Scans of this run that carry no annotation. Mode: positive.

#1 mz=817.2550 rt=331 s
730.5366=999
817.2594=135
184.0730=106
219.1747=56
800.5160=41
179.1092=35

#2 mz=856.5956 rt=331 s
798.5619=999
184.0731=441
755.5322=358
671.4594=106
633.4326=100
631.4224=92
754.5274=87
752.5301=84
839.5807=71
796.5634=69
671.4364=69
713.5110=68
712.5297=65
59.0635=65
673.4616=63
838.6270=62
797.5337=60
796.4879=57
676.4059=56
769.5535=51
711.4824=50
782.5895=43

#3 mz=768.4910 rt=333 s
184.0729=999
709.4191=984
310.3096=217
162.9538=74
585.4174=72

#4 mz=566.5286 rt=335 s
88.1129=999
548.4956=929
513.4834=301
391.2902=263
549.3975=234
531.4799=230
435.4164=139
387.3301=131
59.0629=102
184.0829=90
531.5059=77
490.3874=74
100.1087=50
88.0755=31

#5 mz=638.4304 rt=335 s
638.4313=999
621.3099=269
88.1135=226
509.1839=66
565.2524=42
88.0775=17
551.3311=16
453.1238=15
335.1759=14
279.1153=12
223.0480=10
439.1950=8
636.4146=8
495.2578=7

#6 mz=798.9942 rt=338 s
184.0780=999
391.2893=618
782.5511=337
613.5157=298
124.9993=179
86.0978=149
149.0215=147

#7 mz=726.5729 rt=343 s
667.4849=999
543.4919=544
666.4810=104
542.4885=99

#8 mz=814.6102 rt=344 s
756.5515=999
814.6003=260
184.0727=137

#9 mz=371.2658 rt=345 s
371.2644=999
362.2584=455
264.2692=253
162.9450=237
222.0221=165
184.0745=63
129.0538=60
294.2056=51
104.1081=47
118.9198=47
266.1490=43
362.7614=38
147.0663=32
93.0737=26
294.2129=23
252.1542=21
57.0749=20
354.3589=13
311.1812=12
239.1382=10

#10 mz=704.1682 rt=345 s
184.0728=999
185.0756=239
125.0001=63
686.5659=60
86.0979=27
702.3263=25
685.5641=20

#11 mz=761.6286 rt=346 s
703.5742=999
184.0731=246
761.6191=137

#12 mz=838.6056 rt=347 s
780.5523=999
838.6027=203
184.0724=117

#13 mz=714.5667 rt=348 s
703.5721=999
184.0725=420
666.4794=361
573.4858=342
542.4881=228
704.5764=92

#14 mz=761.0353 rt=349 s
703.5710=999
761.0347=879
184.0720=242
524.3140=43
478.3293=33
632.9075=28
186.0777=25
185.0759=24
682.4462=21

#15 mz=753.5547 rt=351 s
184.0734=999
706.5386=703
707.5418=601
725.5551=220
703.5727=179
744.5563=168
745.5567=161
185.0766=63
666.4816=60
704.5869=55
726.5573=53
708.5508=46
745.4793=39
728.5211=32
542.4844=27
612.5024=24
735.5795=23
667.4764=21

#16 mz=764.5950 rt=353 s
706.5359=999
184.0734=453
623.4996=256

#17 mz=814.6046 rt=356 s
756.5517=999
629.5395=223
184.0733=190
673.5167=52
627.5308=40
628.5394=39

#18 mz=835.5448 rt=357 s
690.4984=999
184.0733=594
689.5012=242
777.5806=194
650.5179=170
628.5359=114
627.5360=105
185.0751=100
207.9979=95
579.3910=46
789.5625=43
635.4448=41
748.4916=39
735.5027=38
748.5506=37
832.9183=32
789.5897=31
719.4985=31
691.5144=30

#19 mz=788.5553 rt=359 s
788.5553=999
603.5362=202
730.5876=188
184.0736=74
729.4797=57
647.5035=38
605.5042=28
728.5723=20
599.5082=13
729.5954=13
478.3293=13
550.3253=11
732.5509=9
185.0764=8
660.4145=6
450.3053=5

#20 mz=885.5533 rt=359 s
885.5416=999
784.5763=119
262.0508=93
825.5552=49
783.5724=29
794.5173=26
263.0555=22
283.0264=19
184.0729=19
732.5342=19
827.6165=13
662.4693=12

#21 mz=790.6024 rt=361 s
732.5524=999
184.0732=183
369.3525=91
649.5177=61
404.3887=32

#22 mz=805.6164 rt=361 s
805.6158=999
184.0735=244
746.4803=56
782.5690=56
622.4881=48
732.5535=13
621.4808=12
787.5903=10
645.4836=8
745.4913=8
783.5712=8
769.4883=7

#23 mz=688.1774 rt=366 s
688.1776=999
357.0661=157
547.5299=151
355.0718=136
371.0957=134
373.0997=129
356.0661=101
281.0502=98
529.5153=83
283.0507=82
372.1034=75
223.0621=69
546.5306=65
225.0604=62
343.0191=59
429.0933=43
299.0804=37
375.0805=36
224.0578=35
627.4957=31
282.0594=30
670.5461=29

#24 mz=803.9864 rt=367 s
745.4771=999
621.4845=918
782.5679=658
783.5698=508
184.0734=501
784.5712=269
758.5667=221
599.4987=87
185.0773=47
146.9815=38
313.2741=32
489.2459=21

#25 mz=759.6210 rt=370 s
184.0722=999
185.0744=397
757.1497=173
124.9997=112
184.9608=57
86.0976=47
184.8559=46
497.3423=43
496.3388=30
576.5045=26
166.0625=20

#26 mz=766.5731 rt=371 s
766.5668=999
758.5679=627
625.5091=437
184.0727=238
624.5051=54
623.5035=34

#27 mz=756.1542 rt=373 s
184.0726=999
185.0778=69
124.9967=57
753.5914=40

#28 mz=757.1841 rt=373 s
184.0716=999
185.0768=152
186.0839=82
754.5770=74

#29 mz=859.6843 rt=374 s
758.5671=999
184.0733=852
759.5727=273
760.5742=233
185.0770=92
808.5863=56

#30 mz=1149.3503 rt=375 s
758.5714=999
782.5637=458
1149.3331=381
781.5458=378
780.5472=340
759.5684=315
184.0722=133
760.5716=64
783.5760=50
722.4742=35
721.4794=35
780.4942=21

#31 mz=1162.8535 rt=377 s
784.5840=999
758.5710=953
1162.8427=528
759.5729=457
782.5648=341
808.5770=236
184.0743=214
785.5863=209
809.5883=161
783.5739=140
780.5524=101
808.6054=93
781.5432=90
807.5723=90
760.5726=81
786.5858=58
746.5721=55
781.5751=40
806.5524=36
747.5731=34
806.5791=26
810.5791=24

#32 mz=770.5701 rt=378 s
770.5723=999
581.5394=532
184.0733=164
580.5372=110
579.5341=75
753.5546=56

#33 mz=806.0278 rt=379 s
785.5821=999
784.5827=616
184.0737=580
786.5879=416
623.4971=227
747.4923=214
185.0768=60
601.5203=58
781.5479=38
747.5549=29
780.5369=25
759.5857=24
146.9810=24
721.4551=24
124.9997=22

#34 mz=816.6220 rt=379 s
758.5667=999
184.0730=227
808.5806=91
717.5231=24
675.5294=24
576.5056=23

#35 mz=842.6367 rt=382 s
784.5845=999
842.6346=258
184.0730=115

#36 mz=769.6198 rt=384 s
580.5372=999
579.5336=113
752.5504=87
184.0731=44
628.5255=27

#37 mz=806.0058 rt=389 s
784.5842=999
184.0726=646
623.5004=318
747.4839=292
785.5963=130
786.5923=79
785.5656=72
746.4561=51
797.5569=46
625.5212=41
622.4911=41
796.5767=39
797.5866=35
185.0780=35
146.9838=25
798.5766=23
747.5232=22

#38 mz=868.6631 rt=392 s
810.5988=999
184.0732=106
768.5883=96
769.5901=50
785.5870=22

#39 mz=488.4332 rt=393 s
430.3795=999
488.4331=348
165.0919=100
59.0624=69
471.3147=50
429.0159=35
121.0652=35
359.2130=32
205.1271=24
164.0827=21

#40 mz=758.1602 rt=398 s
184.0738=999
185.0766=68
125.0004=26
740.6154=23

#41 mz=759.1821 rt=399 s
184.0739=999
185.0763=180
125.0004=30
186.0779=30

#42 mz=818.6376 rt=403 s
760.5855=999
184.0734=541
786.5994=25
759.5236=23
810.5975=22

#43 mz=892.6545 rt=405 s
834.5942=999
892.6456=808
834.6152=447
810.5869=361
184.0749=291
526.3307=201
832.5451=190
608.3294=90
630.6219=55
526.3048=50
506.3648=49
264.2742=44
875.6082=43
809.5744=42
652.5494=37

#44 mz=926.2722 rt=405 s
811.5992=999
810.5939=410
786.5793=215
926.2739=161
184.0721=155
786.6057=142
355.0755=67
891.2282=39
223.0669=35
787.5864=31
372.0977=29

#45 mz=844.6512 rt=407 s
786.5994=999
844.6404=318
184.0737=127

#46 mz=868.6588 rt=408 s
810.6001=999
868.6530=202
184.0724=103

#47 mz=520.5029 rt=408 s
520.5079=999
264.2688=572
236.2373=103
282.2774=77
252.2684=71
502.4986=55
490.5045=27
254.2535=14

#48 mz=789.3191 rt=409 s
184.0731=999
185.0761=378
186.0776=255
787.0867=41
124.9998=30
187.0803=27
786.5971=26

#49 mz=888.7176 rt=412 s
787.6042=999
786.6009=174
888.7203=130
184.0737=125
788.6025=123
789.6112=120

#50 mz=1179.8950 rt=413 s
786.6025=999
787.6055=520
808.5745=135
429.3721=104
810.6002=77
184.0722=77
809.5686=60
788.6042=52
812.6020=51
751.5495=43
760.5724=41
772.5142=36
789.6202=36
806.5651=32
788.5770=24
834.5600=24
813.5953=23

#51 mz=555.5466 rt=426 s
537.5334=999
265.2714=304
266.2746=229
555.5478=202
264.2681=119
267.2776=95
519.5228=95
535.5290=72
283.2810=35
284.2842=31
507.5206=30
253.2722=28
254.2721=24

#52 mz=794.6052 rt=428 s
794.5999=999
653.5504=256
184.0731=134
735.5295=18
526.3307=6

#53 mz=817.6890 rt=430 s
817.6776=999
184.0736=169
759.6365=131
759.5740=35
758.6098=28
465.3450=22
799.6716=21
811.5991=12
628.6130=11
634.6115=11
810.5808=10
788.6241=10
185.0779=8
774.5274=7
758.5183=6
124.9973=5

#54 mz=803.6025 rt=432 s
579.5313=999
184.0727=147
225.0999=49
386.2778=49
385.2730=48
796.6196=44
788.6107=42
418.3099=35
662.5535=35
702.5502=32
419.3189=29
432.2926=22

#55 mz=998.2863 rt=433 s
998.2877=999
371.1007=187
355.0692=170
429.0854=122
963.2563=117
445.1179=92
503.1030=80
341.0183=74
281.0481=61
519.1389=54
811.6625=42
793.6440=35
429.1048=22
579.5350=22
963.2115=18
810.6054=15
223.0690=14
147.0638=12
720.5548=12
981.6412=11
415.0435=11
720.5347=11

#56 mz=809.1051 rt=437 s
749.5653=999
625.5707=726
184.0732=555
750.5682=447
748.5585=340
784.5854=267
784.6300=256
783.6348=238
624.5729=230
626.5794=187
774.5762=94
785.6567=91
751.5076=82
786.6132=68
627.5477=67
751.5382=58
627.5297=54
624.5447=53
146.9824=52
782.6044=49
626.5303=49
579.5283=48

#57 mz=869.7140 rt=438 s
811.6672=999
869.7011=307
184.0728=162
813.6185=40

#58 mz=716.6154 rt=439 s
716.6155=999
100.1139=161
339.2882=126
575.5317=55
378.2766=54
462.2983=15
83.0883=13
356.9601=10
714.3347=9
698.5418=7
293.2853=5
265.2592=5
699.5587=5

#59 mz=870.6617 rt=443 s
812.6465=999
811.5593=171
184.0734=118
687.5704=36
811.6683=32

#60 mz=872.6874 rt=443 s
814.6313=999
184.0732=117

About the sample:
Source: Homo sapiens
Study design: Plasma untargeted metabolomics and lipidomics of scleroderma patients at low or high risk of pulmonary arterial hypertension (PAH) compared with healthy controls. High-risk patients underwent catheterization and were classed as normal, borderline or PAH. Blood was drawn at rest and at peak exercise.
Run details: material: plasma; clinical group: scleroderma with PAH; method: reversed-phase LC-MS, positive mode, QTOF; treatment: peak exercise
Dataset: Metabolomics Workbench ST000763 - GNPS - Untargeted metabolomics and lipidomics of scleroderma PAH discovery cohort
